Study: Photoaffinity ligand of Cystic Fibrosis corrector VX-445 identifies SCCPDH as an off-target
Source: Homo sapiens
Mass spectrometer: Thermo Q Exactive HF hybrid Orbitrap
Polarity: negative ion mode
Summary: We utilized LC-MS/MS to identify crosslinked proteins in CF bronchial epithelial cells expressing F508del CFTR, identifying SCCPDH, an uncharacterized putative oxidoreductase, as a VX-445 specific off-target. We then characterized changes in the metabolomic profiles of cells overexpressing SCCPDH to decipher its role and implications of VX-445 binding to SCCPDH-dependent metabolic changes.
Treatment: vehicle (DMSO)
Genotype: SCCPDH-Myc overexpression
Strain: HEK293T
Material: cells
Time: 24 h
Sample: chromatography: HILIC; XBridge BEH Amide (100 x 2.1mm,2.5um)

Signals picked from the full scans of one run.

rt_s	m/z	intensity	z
1	224.909	8.2e4	-
2	476.776	3.9e4	-
2	163.928	3.2e4	-
2	353.849	6.9e4	-
2	307.856	5.3e4	-
2	192.932	2.5e4	-
2	316.801	2.4e4	-
2	326.830	1.8e5	-
2	192.928	6.7e4	-
2	189.931	6.6e4	-
2	554.719	6.3e4	1
2	335.862	6.3e4	-
2	308.864	5.3e4	-
2	328.827	4.9e4	-
2	480.794	4.0e4	-
2	586.692	3.7e4	-
2	340.855	3.3e4	-
2	384.846	2.4e4	-
2	482.789	2.0e5	1
2	334.864	1.1e5	-
2	486.766	8.4e4	1
2	182.896	4.5e4	-
2	145.941	4.1e4	-
2	628.720	3.6e4	1
2	358.846	2.9e4	-
3	136.862	1.8e5	-
3	191.928	5.0e4	-
3	310.860	2.7e4	-
3	337.862	2.9e4	-
4	106.041	2.1e5	1
14	106.041	1.6e5	-
15	106.041	1.6e5	-
16	160.841	1.2e5	-
17	162.839	1.1e5	-
18	164.836	3.6e4	-
18	106.041	1.4e5	-
20	83.025	3.2e4	-
24	106.041	9.3e4	-
27	106.041	1.3e5	-
28	106.041	1.2e5	-
28	117.928	4.2e4	-
34	106.041	1.3e5	-
39	106.041	1.3e5	-
42	173.926	4.2e4	-
43	99.926	4.0e4	-
43	106.041	7.8e4	-
45	144.923	6.3e4	-
46	115.920	7.0e4	-
48	106.040	2.3e5	-
48	83.025	2.9e4	-
50	106.041	1.6e5	-
55	106.041	1.2e5	-
57	106.041	1.3e5	-
63	106.040	1.3e5	-
66	116.928	2.4e5	-
67	106.041	1.2e5	-
68	106.040	7.6e4	-
70	489.278	6.4e4	-
71	490.962	6.0e4	-
71	106.041	9.7e4	-
71	485.069	9.6e4	1
71	589.063	4.2e4	1
71	447.092	2.5e4	-
72	165.040	7.2e4	-
72	403.066	6.7e4	-
72	376.052	6.0e4	1
72	365.024	3.3e4	-
72	603.115	2.6e4	-
72	473.283	6.1e4	1
72	313.079	4.2e4	-
72	195.999	2.2e5	-
72	223.028	3.9e4	-
73	307.195	2.8e4	-
73	239.060	6.7e4	-
73	330.046	5.3e4	-
73	421.227	2.9e4	-
73	293.180	1.7e5	1
73	324.977	6.0e4	-
73	226.995	4.7e4	-
73	208.098	4.0e4	-
73	305.023	3.5e4	-
73	194.082	2.4e4	-
73	106.041	2.3e5	-
73	279.164	1.4e5	1
73	98.949	6.1e4	-
73	297.243	4.5e4	-
73	186.998	3.6e4	-
73	171.831	2.9e4	-
74	553.251	5.2e4	-
74	255.197	3.4e4	-
74	293.050	3.2e4	-
74	323.172	6.0e4	-
74	479.214	5.9e4	1
74	167.836	8.4e4	-
74	309.175	7.0e4	-
74	207.139	3.2e4	-
74	136.862	2.6e4	-
74	169.833	5.8e4	-
74	239.129	4.7e4	-
74	247.044	4.4e4	-
74	313.239	3.0e4	-
74	223.020	2.9e4	-
74	337.206	2.7e4	-
75	155.143	3.3e4	-
75	271.228	3.0e4	-
75	299.259	2.5e4	-
75	417.211	7.6e4	1
75	249.150	3.0e4	-
75	538.259	3.0e4	-
75	255.822	9.2e4	-
75	283.080	4.4e4	-
75	285.207	3.9e4	-
75	353.201	3.7e4	-
75	259.816	3.4e4	-
76	463.219	1.4e5	1
76	257.819	8.7e4	-
76	447.224	8.6e4	1
76	391.161	7.7e4	-
76	239.092	5.2e4	-
76	465.198	4.3e4	-
76	423.188	3.6e4	-
76	269.176	3.4e4	-
76	451.182	3.0e4	-
76	283.192	2.9e4	-
76	171.831	2.9e4	-
76	209.154	2.7e4	-
76	417.017	2.6e4	-
76	281.176	2.5e4	-
76	197.807	2.6e5	-
76	435.187	1.8e5	1
76	199.805	1.2e5	-
76	537.256	9.1e4	-
76	435.224	5.2e4	-
76	509.261	3.8e4	-
76	201.802	2.9e4	-
76	230.986	2.9e4	-
76	447.188	2.6e4	-
76	341.196	4.6e4	-
76	451.219	3.3e4	-
76	595.298	3.2e4	-
76	505.266	3.0e4	-
76	461.203	2.6e4	-
76	255.160	2.5e4	-
76	419.193	1.1e5	-
76	213.149	7.1e4	-
76	293.176	6.8e4	-
76	509.224	6.5e4	1
76	521.261	6.1e4	-
76	253.145	6.1e4	-
76	373.187	5.3e4	-
76	611.293	4.8e4	-
76	491.214	3.5e4	-
76	134.894	3.4e4	-
76	343.213	3.2e4	-
77	195.810	2.0e5	-
77	138.019	2.0e5	-
77	211.097	7.1e4	-
77	389.182	7.0e4	-
77	405.177	3.0e4	-
77	244.985	2.7e4	-
77	387.166	2.6e4	-
77	241.144	5.8e4	-
77	449.203	4.7e4	-
77	271.192	3.7e4	-
77	193.087	3.5e4	-
77	199.134	3.3e4	-
77	203.002	2.8e4	-
77	403.197	5.0e4	-
77	194.988	4.1e4	-
77	433.208	3.5e4	-
77	403.161	2.8e4	-
77	477.198	2.6e4	-
77	161.079	2.4e4	-
77	315.137	6.3e4	1
77	243.124	4.7e4	-
77	477.234	4.2e4	-
77	257.176	3.5e4	-
77	475.219	3.2e4	-
77	111.044	2.8e4	-
77	326.988	2.6e4	-
77	151.112	2.4e4	-
78	215.165	5.9e4	-
78	227.129	5.6e4	-
78	315.182	4.2e4	-
78	377.145	4.1e4	-
78	431.229	4.1e4	-
78	313.176	3.3e4	-
78	185.118	3.2e4	-
78	419.229	2.4e4	-
78	243.160	1.0e5	1
78	375.166	5.8e4	-
78	299.186	2.8e4	-
78	417.177	2.7e4	-
78	373.151	2.6e4	-
78	97.066	5.5e4	-
78	437.203	2.9e4	-
78	421.172	2.8e4	-
78	106.041	1.8e5	-
78	219.030	1.0e5	-
78	213.113	4.1e4	-
